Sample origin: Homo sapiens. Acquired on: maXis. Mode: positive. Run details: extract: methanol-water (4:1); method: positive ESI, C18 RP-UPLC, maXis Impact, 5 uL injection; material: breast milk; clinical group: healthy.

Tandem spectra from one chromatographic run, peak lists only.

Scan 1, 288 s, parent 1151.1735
```text
183.1505[635]
198.1228[453]
211.1441[968]
217.1348[367]
226.1195[1000]
268.1671[515]
318.1459[402]
410.2384[632]
453.2428[406]
473.2367[407]
566.3324[632]
584.3020[596]
682.3611[443]
776.4641[420]
```

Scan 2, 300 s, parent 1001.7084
```text
115.0854[163]
136.0756[183]
169.1334[187]
183.1479[560]
198.1235[337]
211.1425[473]
217.1331[211]
226.1178[1000]
268.1661[190]
323.1697[292]
354.1790[185]
410.2384[235]
436.2521[209]
453.2447[233]
```

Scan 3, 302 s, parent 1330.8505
```text
183.1490[377]
211.1446[564]
226.1169[1000]
268.1618[307]
310.2109[239]
318.1453[254]
323.1697[406]
327.1687[303]
367.2391[360]
436.2524[352]
480.3159[242]
511.2817[266]
624.3621[239]
1143.6406[235]
```

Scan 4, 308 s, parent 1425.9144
```text
183.1495[328]
198.1241[275]
211.1434[407]
226.1184[1000]
323.1696[245]
408.2622[249]
436.2553[434]
437.2581[192]
511.2902[286]
598.3018[184]
624.3661[314]
631.3682[190]
1408.4286[178]
1424.1564[219]
```

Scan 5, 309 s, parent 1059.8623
```text
169.1337[365]
183.1480[875]
198.1262[587]
203.1218[283]
211.1427[671]
226.1183[1000]
226.1516[340]
245.1258[277]
268.1666[329]
282.1789[338]
340.1640[292]
436.2605[344]
507.2208[266]
624.3694[274]
```

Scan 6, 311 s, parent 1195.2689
```text
183.1481[527]
211.1445[629]
226.1181[1000]
268.1293[467]
286.1367[549]
323.1764[415]
371.2249[314]
381.2137[587]
399.2235[337]
436.2569[419]
511.2875[317]
598.3000[282]
946.5297[286]
1060.5941[302]
```

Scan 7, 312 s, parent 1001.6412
```text
183.1479[473]
211.1443[794]
212.1410[365]
226.1165[1000]
245.1252[220]
268.1294[284]
286.1383[337]
309.1487[229]
323.1752[425]
325.1854[300]
354.1778[320]
367.2335[216]
399.2227[293]
624.3705[196]
```

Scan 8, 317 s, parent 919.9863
```text
115.0845[228]
136.0751[280]
183.1475[411]
198.1258[218]
211.1453[411]
217.1307[209]
226.1183[1000]
227.1189[263]
323.1754[291]
325.1909[177]
327.1672[262]
354.1783[221]
507.2300[190]
624.3687[192]
```

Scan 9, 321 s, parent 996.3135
```text
110.0698[143]
129.1035[157]
169.1314[302]
183.1483[223]
197.1325[233]
199.0991[159]
211.1446[393]
226.1189[1000]
268.1686[136]
410.2328[173]
436.2306[146]
535.3107[136]
606.3588[195]
729.4120[149]
```

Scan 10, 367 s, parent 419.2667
```text
211.0999[163]
229.1109[214]
247.1227[522]
265.1325[1000]
266.1386[117]
283.1444[67]
401.2581[46]
```

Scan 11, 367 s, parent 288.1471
```text
137.0406[62]
162.1306[64]
187.0605[63]
188.9204[65]
211.0979[287]
228.9774[82]
229.1084[68]
231.0325[79]
247.1214[596]
249.1103[83]
263.0887[63]
265.1324[1000]
266.1393[130]
281.1092[76]
```

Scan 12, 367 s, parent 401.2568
```text
87.0252[55]
211.1011[92]
229.1079[151]
247.1191[529]
248.1250[229]
257.9879[61]
265.1312[1000]
266.1353[164]
283.1402[72]
283.1674[56]
284.9736[61]
309.0562[54]
343.9144[63]
373.9657[72]
```
